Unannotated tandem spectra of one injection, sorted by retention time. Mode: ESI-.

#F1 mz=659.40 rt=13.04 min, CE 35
599.28 (1.00), 600.26 (0.34)

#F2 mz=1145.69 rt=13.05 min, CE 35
809.27 (0.08), 942.81 (0.04), 1018.35 (0.04), 1041.16 (1.00), 1041.78 (0.10), 1043.40 (0.04), 1078.50 (0.09), 1081.34 (0.35), 1098.74 (0.82), 1099.42 (0.59), 1104.43 (0.07), 1108.55 (0.04), 1109.18 (0.06), 1124.60 (0.04), 1134.40 (0.11)

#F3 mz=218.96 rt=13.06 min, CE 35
160.91 (1.00), 161.98 (0.05), 174.93 (0.04)

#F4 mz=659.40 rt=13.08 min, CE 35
599.32 (1.00), 600.29 (0.31)

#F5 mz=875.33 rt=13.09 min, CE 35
625.97 (0.06), 668.07 (0.08), 710.06 (0.23), 727.85 (1.00), 828.15 (0.04), 828.80 (0.74)

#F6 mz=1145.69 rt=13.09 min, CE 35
463.24 (0.04), 749.30 (0.04), 1041.27 (1.00), 1081.32 (0.05), 1092.33 (0.04), 1097.52 (0.10), 1098.83 (0.35), 1100.04 (0.07)

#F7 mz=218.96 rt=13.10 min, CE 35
160.89 (1.00), 162.01 (0.05), 175.02 (0.05)

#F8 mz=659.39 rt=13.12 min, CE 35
599.31 (1.00), 600.41 (0.31)

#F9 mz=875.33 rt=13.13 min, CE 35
625.98 (0.04), 668.17 (0.07), 709.93 (0.26), 727.84 (1.00), 828.73 (0.86)

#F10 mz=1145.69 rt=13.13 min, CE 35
529.19 (0.04), 940.92 (0.07), 991.68 (0.10), 1041.32 (1.00), 1059.66 (0.09), 1078.31 (0.05), 1081.50 (0.11), 1097.62 (0.04), 1099.11 (0.28), 1125.14 (0.04), 1126.37 (0.19), 1129.29 (0.12)

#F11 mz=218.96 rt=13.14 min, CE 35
160.87 (1.00), 161.96 (0.07), 172.99 (0.05)

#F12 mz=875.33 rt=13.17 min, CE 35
668.12 (0.10), 710.19 (0.23), 727.81 (1.00), 828.74 (0.93)

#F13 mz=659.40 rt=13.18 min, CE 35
599.32 (1.00), 600.31 (0.39)

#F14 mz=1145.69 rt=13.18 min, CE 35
913.05 (0.05), 1041.14 (1.00), 1081.37 (0.19), 1098.22 (0.38), 1099.02 (0.12), 1112.60 (0.07), 1126.43 (0.04)

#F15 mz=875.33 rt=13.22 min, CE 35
625.83 (0.04), 668.17 (0.12), 709.96 (0.24), 727.82 (1.00), 828.07 (0.09), 828.75 (0.86)

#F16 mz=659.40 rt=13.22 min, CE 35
599.29 (1.00), 600.38 (0.33)

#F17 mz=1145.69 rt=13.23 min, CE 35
1024.38 (0.07), 1041.13 (1.00), 1066.94 (0.05), 1081.27 (0.65), 1094.47 (0.05), 1097.43 (0.11), 1098.84 (0.40), 1099.53 (0.12), 1101.57 (0.05), 1114.49 (0.07)

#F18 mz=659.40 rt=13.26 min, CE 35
599.29 (1.00), 600.29 (0.32)

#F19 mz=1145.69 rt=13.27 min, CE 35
611.17 (0.04), 730.11 (0.05), 803.16 (0.07), 879.97 (0.05), 886.44 (0.05), 922.18 (0.06), 937.79 (0.05), 980.37 (0.13), 1031.39 (0.07), 1041.21 (1.00), 1053.44 (0.07), 1054.89 (0.09), 1081.15 (0.19), 1081.80 (0.13), 1097.00 (0.08), 1097.81 (0.04), 1098.85 (0.43), 1126.79 (0.05)

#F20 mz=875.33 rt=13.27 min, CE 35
625.70 (0.07), 668.14 (0.08), 710.10 (0.21), 727.83 (1.00), 828.72 (0.91)

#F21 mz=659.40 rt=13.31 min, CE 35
599.33 (1.00), 600.39 (0.35)

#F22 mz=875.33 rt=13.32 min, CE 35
625.76 (0.04), 668.08 (0.10), 710.12 (0.25), 727.17 (0.11), 727.85 (1.00), 828.08 (0.12), 828.91 (0.83)

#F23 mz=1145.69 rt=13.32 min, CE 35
607.98 (0.09), 699.78 (0.07), 718.95 (0.08), 863.50 (0.07), 908.67 (0.07), 979.76 (0.13), 985.15 (0.08), 1000.09 (0.07), 1041.35 (1.00), 1054.01 (0.08), 1077.18 (0.10), 1077.83 (0.08), 1081.33 (0.17), 1097.44 (0.13), 1099.15 (0.68), 1121.79 (0.19), 1125.12 (0.07), 1128.16 (0.12)

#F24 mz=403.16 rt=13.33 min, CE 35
143.03 (0.07), 149.04 (0.11), 160.99 (0.57), 162.03 (0.08), 179.07 (1.00), 180.12 (0.08), 220.99 (0.07), 221.92 (0.06), 222.96 (0.20), 333.82 (0.06), 334.79 (0.09), 335.75 (0.04), 356.93 (0.11), 357.80 (0.07), 359.79 (0.08), 384.91 (0.35), 386.25 (0.06)

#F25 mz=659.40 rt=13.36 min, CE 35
599.27 (1.00), 600.24 (0.35)

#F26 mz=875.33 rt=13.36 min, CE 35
625.79 (0.07), 668.01 (0.10), 709.93 (0.23), 727.29 (0.16), 727.91 (1.00), 828.09 (0.15), 828.78 (0.78)

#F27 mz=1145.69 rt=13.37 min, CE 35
838.40 (0.06), 840.30 (0.04), 910.55 (0.10), 912.89 (0.09), 954.12 (0.08), 967.32 (0.10), 1016.15 (0.04), 1026.68 (0.07), 1031.12 (0.11), 1041.25 (1.00), 1053.24 (0.07), 1060.65 (0.05), 1067.81 (0.11), 1081.40 (0.25), 1098.64 (0.35), 1099.33 (0.06), 1124.70 (0.06)

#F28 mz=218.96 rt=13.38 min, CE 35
160.92 (1.00), 161.95 (0.07), 173.00 (0.04), 175.02 (0.04)

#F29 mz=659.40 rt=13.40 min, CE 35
599.29 (1.00), 600.32 (0.29), 613.02 (0.04)

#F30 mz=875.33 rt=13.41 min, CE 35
668.14 (0.11), 709.93 (0.28), 727.37 (0.29), 728.01 (1.00), 828.15 (0.18), 828.84 (0.91)

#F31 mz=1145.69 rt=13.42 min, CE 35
638.78 (0.09), 659.24 (0.10), 727.95 (0.08), 976.49 (0.11), 1003.12 (0.06), 1020.71 (0.09), 1041.21 (1.00), 1051.80 (0.16), 1073.04 (0.07), 1075.69 (0.20), 1081.64 (0.63), 1096.93 (0.25), 1098.71 (0.39), 1099.32 (0.08), 1099.94 (0.11), 1111.20 (0.06), 1115.70 (0.10), 1123.43 (0.11)

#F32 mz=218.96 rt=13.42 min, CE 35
160.90 (1.00), 161.95 (0.06)

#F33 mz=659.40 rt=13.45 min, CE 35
599.30 (1.00), 600.37 (0.35)

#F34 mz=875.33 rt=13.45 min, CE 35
625.84 (0.05), 668.14 (0.09), 710.13 (0.21), 727.77 (1.00), 828.09 (0.12), 828.83 (0.82)

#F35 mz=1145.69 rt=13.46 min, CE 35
410.93 (0.06), 649.70 (0.06), 1027.62 (0.13), 1041.22 (1.00), 1048.47 (0.07), 1059.35 (0.09), 1081.32 (0.11), 1089.00 (0.11), 1095.59 (0.04), 1097.40 (0.13), 1098.70 (0.37), 1100.02 (0.04), 1127.28 (0.09)

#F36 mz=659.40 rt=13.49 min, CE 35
599.30 (1.00), 600.33 (0.33)

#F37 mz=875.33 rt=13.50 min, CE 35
625.88 (0.04), 668.12 (0.09), 710.02 (0.25), 727.80 (1.00), 827.79 (0.06), 828.78 (0.85)

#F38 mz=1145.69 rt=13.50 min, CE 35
631.43 (0.10), 923.62 (0.11), 1041.19 (1.00), 1060.09 (0.09), 1062.74 (0.06), 1081.60 (0.17), 1097.52 (0.08), 1098.48 (0.19), 1099.54 (0.37), 1100.50 (0.09), 1127.26 (0.05)

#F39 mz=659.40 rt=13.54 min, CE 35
599.30 (1.00), 600.33 (0.29)

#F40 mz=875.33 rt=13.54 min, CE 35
668.15 (0.08), 710.03 (0.20), 727.15 (0.05), 727.84 (1.00), 828.69 (0.85)

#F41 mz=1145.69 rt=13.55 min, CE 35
1041.37 (1.00), 1077.07 (0.07), 1081.77 (0.10), 1098.17 (0.20), 1098.77 (0.40), 1099.84 (0.12), 1123.91 (0.05), 1126.86 (0.05)

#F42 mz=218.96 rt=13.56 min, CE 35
160.84 (1.00), 161.94 (0.06)

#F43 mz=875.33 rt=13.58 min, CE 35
668.14 (0.07), 709.98 (0.21), 727.24 (0.09), 727.85 (1.00), 828.68 (0.94)

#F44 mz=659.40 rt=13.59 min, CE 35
599.28 (1.00), 600.37 (0.37)

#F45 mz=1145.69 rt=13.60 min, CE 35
645.92 (0.04), 744.73 (0.04), 834.09 (0.06), 857.63 (0.05), 935.81 (0.12), 1041.13 (1.00), 1079.04 (0.07), 1081.32 (0.23), 1082.12 (0.04), 1083.86 (0.07), 1098.00 (0.04), 1099.03 (0.22), 1099.66 (0.04), 1100.46 (0.08)

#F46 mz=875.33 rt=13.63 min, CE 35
625.74 (0.07), 668.09 (0.10), 710.05 (0.26), 727.78 (1.00), 827.88 (0.05), 828.79 (0.79)

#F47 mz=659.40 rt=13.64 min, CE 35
599.37 (1.00), 600.30 (0.36)

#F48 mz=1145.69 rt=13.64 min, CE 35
524.98 (0.08), 669.35 (0.06), 710.31 (0.07), 774.88 (0.08), 824.05 (0.12), 856.90 (0.06), 922.00 (0.11), 922.95 (0.10), 1041.01 (0.72), 1041.69 (0.33), 1054.34 (0.08), 1062.97 (0.05), 1081.16 (0.23), 1098.79 (1.00), 1099.53 (0.28), 1122.15 (0.08), 1126.07 (0.15), 1128.63 (0.08)

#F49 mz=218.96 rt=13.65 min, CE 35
160.91 (1.00), 161.86 (0.06)

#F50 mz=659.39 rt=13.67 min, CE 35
599.30 (1.00), 600.28 (0.30)

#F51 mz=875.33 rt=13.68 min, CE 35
625.78 (0.06), 668.12 (0.11), 709.94 (0.20), 727.78 (1.00), 828.12 (0.15), 828.88 (0.66)

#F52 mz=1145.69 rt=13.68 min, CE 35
668.02 (0.10), 857.78 (0.05), 939.04 (0.06), 978.59 (0.07), 1041.20 (1.00), 1058.85 (0.08), 1062.65 (0.05), 1076.94 (0.04), 1078.54 (0.06), 1081.45 (0.09), 1097.78 (0.12), 1098.81 (0.69), 1099.44 (0.13), 1105.73 (0.06), 1107.79 (0.09), 1112.46 (0.10), 1121.24 (0.14), 1125.66 (0.19)

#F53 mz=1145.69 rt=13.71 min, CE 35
525.47 (0.05), 635.93 (0.05), 667.45 (0.13), 668.38 (0.09), 669.24 (0.05), 718.79 (0.06), 727.87 (0.10), 888.41 (0.05), 920.72 (0.10), 922.86 (0.06), 955.04 (0.05), 1004.03 (0.10), 1023.11 (0.06), 1040.85 (0.44), 1041.52 (0.60), 1081.23 (0.33), 1097.43 (0.16), 1098.96 (1.00)

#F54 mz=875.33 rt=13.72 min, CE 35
668.08 (0.08), 709.93 (0.23), 727.86 (1.00), 828.74 (0.88)

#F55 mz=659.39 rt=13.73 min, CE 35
599.30 (1.00), 600.31 (0.34)

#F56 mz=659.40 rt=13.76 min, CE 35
599.28 (1.00), 600.26 (0.39)

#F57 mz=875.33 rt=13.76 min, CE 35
625.90 (0.04), 668.10 (0.11), 710.13 (0.22), 727.80 (1.00), 828.72 (0.91)

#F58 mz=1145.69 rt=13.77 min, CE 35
459.20 (0.13), 528.36 (0.07), 680.42 (0.07), 710.96 (0.08), 727.28 (0.10), 742.44 (0.07), 764.00 (0.08), 840.99 (0.07), 857.40 (0.18), 1002.89 (0.10), 1004.11 (0.14), 1041.26 (1.00), 1053.73 (0.08), 1081.36 (0.38), 1098.24 (0.17), 1098.95 (0.23), 1099.62 (0.16), 1117.32 (0.10)

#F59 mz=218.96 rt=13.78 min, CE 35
160.90 (1.00), 161.88 (0.06)

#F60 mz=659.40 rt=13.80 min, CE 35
599.31 (1.00), 600.32 (0.28)
